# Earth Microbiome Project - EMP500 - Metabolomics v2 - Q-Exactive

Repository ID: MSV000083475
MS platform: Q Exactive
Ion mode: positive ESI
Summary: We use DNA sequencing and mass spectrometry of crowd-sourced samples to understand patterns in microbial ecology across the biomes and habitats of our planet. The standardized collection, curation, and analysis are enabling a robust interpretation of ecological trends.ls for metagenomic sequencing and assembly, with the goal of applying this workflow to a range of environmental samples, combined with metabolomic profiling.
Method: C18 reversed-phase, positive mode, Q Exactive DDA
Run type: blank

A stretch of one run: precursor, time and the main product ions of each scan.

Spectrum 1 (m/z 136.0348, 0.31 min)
BEGIN PEAKS
122.0191 : 999
113.0188 : 384
136.0347 : 230
99.0033 : 161
117.9594 : 120
97.0075 : 114
76.9333 : 103
94.9434 : 67
75.9354 : 64
107.0856 : 57
END PEAKS

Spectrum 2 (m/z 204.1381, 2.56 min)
BEGIN PEAKS
204.1381 : 999
113.9636 : 749
131.9741 : 299
161.0960 : 270
72.9373 : 79
162.0995 : 60
154.9900 : 56
175.1119 : 44
189.1151 : 34
END PEAKS

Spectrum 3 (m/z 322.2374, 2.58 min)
BEGIN PEAKS
299.0618 : 999
300.0627 : 204
283.0297 : 143
281.0516 : 110
266.9993 : 47
END PEAKS

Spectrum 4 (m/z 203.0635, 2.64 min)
BEGIN PEAKS
203.0635 : 999
111.9683 : 358
129.9792 : 115
104.8655 : 66
74.9589 : 48
69.0615 : 45
END PEAKS

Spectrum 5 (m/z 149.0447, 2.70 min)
BEGIN PEAKS
149.0450 : 999
105.0332 : 734
127.0934 : 363
133.0142 : 361
117.8724 : 360
79.0318 : 356
109.8727 : 337
END PEAKS

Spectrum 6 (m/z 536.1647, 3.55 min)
BEGIN PEAKS
299.0615 : 999
167.0553 : 477
91.0573 : 244
149.0447 : 229
344.9757 : 150
281.0508 : 129
73.0470 : 126
300.0621 : 117
239.0947 : 102
415.0348 : 84
END PEAKS

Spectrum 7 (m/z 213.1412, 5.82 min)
BEGIN PEAKS
213.1421 : 999
145.0426 : 399
195.1310 : 239
129.0479 : 172
197.1095 : 108
179.0991 : 66
166.9040 : 66
108.8508 : 63
114.9095 : 63
72.9760 : 61
END PEAKS

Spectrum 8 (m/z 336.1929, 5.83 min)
BEGIN PEAKS
336.1933 : 999
64.9778 : 941
200.9521 : 181
107.0602 : 80
230.1409 : 50
189.1133 : 41
END PEAKS

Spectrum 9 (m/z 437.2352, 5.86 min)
BEGIN PEAKS
201.8878 : 999
74.0909 : 781
END PEAKS

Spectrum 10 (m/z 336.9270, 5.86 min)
BEGIN PEAKS
64.9778 : 999
200.9522 : 114
END PEAKS

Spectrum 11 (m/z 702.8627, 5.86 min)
BEGIN PEAKS
226.9514 : 999
158.9642 : 615
90.9766 : 494
362.9284 : 158
294.9378 : 51
292.2111 : 46
END PEAKS

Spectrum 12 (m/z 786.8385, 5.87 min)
BEGIN PEAKS
174.9528 : 999
310.9281 : 395
200.9525 : 388
64.9777 : 341
378.9144 : 262
242.9412 : 163
90.9769 : 102
446.9004 : 93
106.9659 : 75
591.4676 : 72
END PEAKS
